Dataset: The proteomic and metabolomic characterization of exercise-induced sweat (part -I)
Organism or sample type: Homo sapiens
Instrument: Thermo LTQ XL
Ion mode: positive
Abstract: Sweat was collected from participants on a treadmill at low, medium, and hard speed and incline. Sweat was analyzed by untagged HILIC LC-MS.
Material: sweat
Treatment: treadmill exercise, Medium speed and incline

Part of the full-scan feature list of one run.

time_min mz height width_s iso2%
15.54 124.087 1.7e5 7 -
15.54 74.060 1.5e5 14 -
15.69 186.863 1.4e5 2 -
15.71 116.070 1.5e5 3 -
15.74 124.087 1.8e5 5 -
15.80 74.060 1.4e5 3 -
15.86 116.070 1.4e5 8 -
15.86 74.060 1.4e5 4 -
15.94 186.884 1.4e5 2 -
16.01 124.086 1.4e5 19 -
16.03 116.070 1.4e5 10 -
16.05 186.882 1.4e5 2 -
16.13 186.879 1.4e5 1 -
16.22 124.086 1.5e5 10 -
16.27 116.070 1.4e5 14 -
16.36 186.866 1.4e5 2 -
16.40 124.087 1.6e5 3 -
16.42 273.168 1.4e5 3 -
16.42 116.070 1.3e5 7 -
16.54 116.070 1.4e5 3 -
16.62 186.869 1.6e5 1 -
16.63 186.878 1.7e5 1 -
16.65 116.070 1.3e5 5 -
16.68 118.086 3.5e5 4 -
16.78 74.060 1.5e5 4 -
16.82 124.087 1.5e5 3 -
16.88 186.879 1.4e5 1 -
16.93 124.086 1.6e5 9 -
17.00 116.070 1.5e5 23 -
17.05 124.087 1.4e5 4 -
17.14 186.870 1.5e5 2 -
17.18 116.070 1.6e5 8 -
17.19 124.086 1.3e5 5 -
17.25 124.087 1.5e5 5 -
17.26 116.070 1.7e5 5 -
17.31 186.875 1.4e5 1 -
17.35 74.060 1.3e5 13 -
17.37 186.881 1.3e5 2 -
17.41 124.087 1.4e5 6 -
17.45 116.070 1.7e5 3 -
17.47 186.867 1.5e5 2 -
17.51 124.086 1.5e5 6 -
17.55 186.880 1.4e5 1 -
17.65 74.060 1.4e5 4 -
17.65 186.879 1.4e5 3 -
17.73 186.869 1.8e5 1 -
17.76 124.087 1.4e5 12 -
17.76 116.070 1.6e5 7 -
18.01 90.055 1.4e5 10 -
18.01 116.070 1.4e5 6 -
18.05 124.087 1.4e5 18 -
18.06 186.885 1.8e5 1 -
18.09 186.867 1.4e5 4 -
18.12 186.882 1.5e5 4 -
18.22 186.870 1.5e5 1 -
18.30 90.055 1.5e5 14 -
18.33 186.869 1.5e5 3 -
18.34 186.883 1.5e5 1 -
18.39 186.883 1.3e5 1 -
18.42 186.890 1.4e5 1 -
18.49 116.070 1.4e5 2 -
18.54 124.086 1.4e5 11 -
18.54 74.060 1.7e5 8 -
18.63 186.885 1.4e5 1 -
18.66 124.086 1.3e5 5 -
18.67 74.060 1.3e5 3 -
18.68 186.877 1.6e5 1 -
18.82 186.877 1.5e5 1 -
18.82 90.055 1.4e5 10 -
18.89 116.070 1.3e5 6 -
18.94 186.877 1.5e5 1 -
19.03 124.086 1.3e5 13 -
19.10 90.055 1.3e5 2 -
19.11 116.070 1.4e5 15 -
19.14 186.871 1.3e5 1 -
19.26 186.877 1.4e5 3 -
19.30 90.055 1.3e5 2 -
19.36 186.881 1.4e5 1 -
19.39 186.875 1.3e5 2 -
19.46 124.087 1.3e5 6 -
19.52 186.870 1.4e5 2 -
19.55 124.086 1.5e5 9 -
19.62 186.880 1.4e5 1 -
19.70 186.872 1.5e5 2 -
19.72 186.869 1.5e5 1 -
19.73 87.091 1.4e5 2 -
19.74 90.055 1.5e5 15 -
19.74 116.070 1.3e5 2 -
19.75 186.879 1.3e5 1 -
19.90 90.055 1.6e5 11 -
19.93 186.882 1.4e5 1 -
19.94 124.087 1.4e5 6 -
20.00 90.055 1.3e5 9 -
20.03 87.092 1.3e5 5 -
20.08 186.874 1.4e5 1 -
20.17 186.871 1.3e5 2 -
20.19 186.882 1.3e5 2 -
20.19 186.861 1.3e5 2 -
20.25 124.086 1.3e5 4 -
20.29 74.060 1.3e5 7 -
20.31 90.055 1.3e5 3 -
20.34 186.870 1.5e5 1 -
20.45 186.876 1.5e5 4 -
20.48 186.870 1.5e5 1 -
20.52 74.060 1.6e5 2 -
20.55 124.087 1.3e5 4 -
20.63 186.865 1.5e5 1 -
20.66 186.875 1.3e5 2 -
20.70 186.875 1.3e5 2 -
20.71 116.070 1.3e5 6 -
20.82 186.878 1.3e5 1 -
20.85 124.086 1.4e5 5 -
20.99 124.087 1.4e5 27 -
21.06 74.060 1.4e5 3 -
21.08 186.876 1.5e5 1 -
21.16 116.070 1.4e5 2 -
21.26 186.885 1.3e5 1 -
21.28 186.875 1.3e5 1 -
21.32 87.091 1.4e5 5 -
